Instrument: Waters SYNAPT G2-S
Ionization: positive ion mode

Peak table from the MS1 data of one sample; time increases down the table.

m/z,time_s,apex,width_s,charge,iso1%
230.1520,338,3.6e2,33,-,-
614.1733,338,3.5e2,37,-,-
309.1854,338,3.3e2,45,-,-
541.2647,338,3.2e2,25,-,-
322.2101,342,1.0e3,44,-,-
705.1374,342,9.0e2,37,-,-
581.3100,342,6.9e2,28,-,-
187.0958,342,5.2e2,28,-,-
351.0984,342,5.2e2,105,-,-
153.1392,342,4.1e2,121,-,-
796.7317,342,4.1e2,40,-,-
324.9857,342,3.7e2,65,-,-
365.1349,342,2.8e2,28,-,-
707.1256,347,7.4e2,85,-,-
727.2301,347,6.4e2,37,-,-
119.0878,347,6.1e2,64,-,-
681.2375,347,5.4e2,20,-,-
280.1904,347,5.3e2,129,-,-
239.1479,347,4.4e2,57,-,-
537.2848,347,4.3e2,32,-,-
131.0852,347,3.5e2,33,-,-
709.4408,347,2.8e2,37,-,-
181.1575,347,2.6e2,25,-,-
709.1264,347,2.4e2,45,-,-
229.1540,350,7.6e2,60,-,-
145.1016,350,7.1e2,28,-,-
242.2842,350,5.5e2,93,-,-
803.2560,350,4.3e2,41,-,-
170.1293,350,4.2e2,57,-,-
585.3239,350,3.6e2,40,-,-
103.9561,350,3.4e2,65,-,-
485.2066,350,3.4e2,15,-,-
262.1793,350,3.3e2,20,-,-
392.2866,354,5.1e2,28,-,-
286.3102,354,3.9e2,32,-,-
325.2106,354,3.7e2,33,-,-
133.1015,354,3.4e2,48,-,-
489.3198,354,3.0e2,20,-,-
144.9273,354,2.5e2,24,-,-
409.1817,358,1.0e3,72,-,-
429.2390,358,7.1e2,53,-,-
185.1323,358,4.2e2,53,-,-
102.0920,358,3.9e2,53,-,-
804.2428,358,3.8e2,70,-,-
187.1471,358,3.4e2,48,-,-
761.5836,358,3.2e2,28,-,-
266.1952,358,2.8e2,37,-,-
173.1318,358,2.6e2,40,-,-
527.2394,358,2.6e2,25,-,-
453.2081,362,1.0e3,80,-,-
100.0761,362,1.0e3,52,-,-
120.9828,362,9.0e2,37,-,-
181.0336,362,8.0e2,37,-,-
752.2325,362,7.4e2,107,-,-
237.1968,362,7.1e2,52,-,-
302.1968,362,5.6e2,20,-,-
267.9681,362,4.4e2,50,-,-
457.2683,362,3.9e2,50,-,-
476.3029,362,3.9e2,21,-,-
231.0838,362,2.7e2,25,-,-
327.3801,362,2.7e2,40,-,-
637.2739,362,2.6e2,28,-,-
203.1803,367,1.0e3,17,-,-
750.5553,367,9.9e2,13,-,-
160.9014,367,8.8e2,33,-,-
585.2848,367,5.9e2,77,-,-
122.9809,367,5.6e2,20,-,-
668.3959,367,5.1e2,24,-,-
487.5028,367,3.9e2,125,-,-
395.1667,367,3.5e2,57,-,-
287.2362,370,9.2e2,28,-,-
337.2740,370,8.7e2,24,-,-
347.1829,370,6.1e2,35,-,-
477.3001,370,4.8e2,77,-,-
296.2937,370,4.5e2,28,-,-
142.0348,370,3.8e2,62,-,-
807.5686,370,3.6e2,70,-,-
439.1943,370,3.5e2,33,-,-
629.3145,370,3.5e2,45,-,-
237.0798,370,3.4e2,40,-,-
780.1468,375,1.0e3,28,-,-
173.0790,375,7.6e2,48,-,-
688.1874,375,6.4e2,28,-,-
706.1336,375,6.2e2,28,-,-
317.0627,375,6.0e2,24,-,-
577.1259,375,5.2e2,17,-,-
367.0549,378,8.8e2,20,-,-
120.0193,378,8.7e2,20,-,-
619.0854,378,8.2e2,20,-,-
781.1388,378,7.2e2,48,-,-
282.1178,378,7.0e2,15,-,-
219.0357,378,6.1e2,20,-,-
371.3242,378,5.4e2,53,-,-
551.6320,378,5.4e2,85,-,-
581.1295,378,4.5e2,17,-,-
135.1194,378,3.9e2,37,-,-
117.1027,378,3.3e2,37,-,-
357.0116,378,3.3e2,25,-,-
343.2938,382,8.8e2,37,-,-
611.2531,382,7.9e2,40,-,-
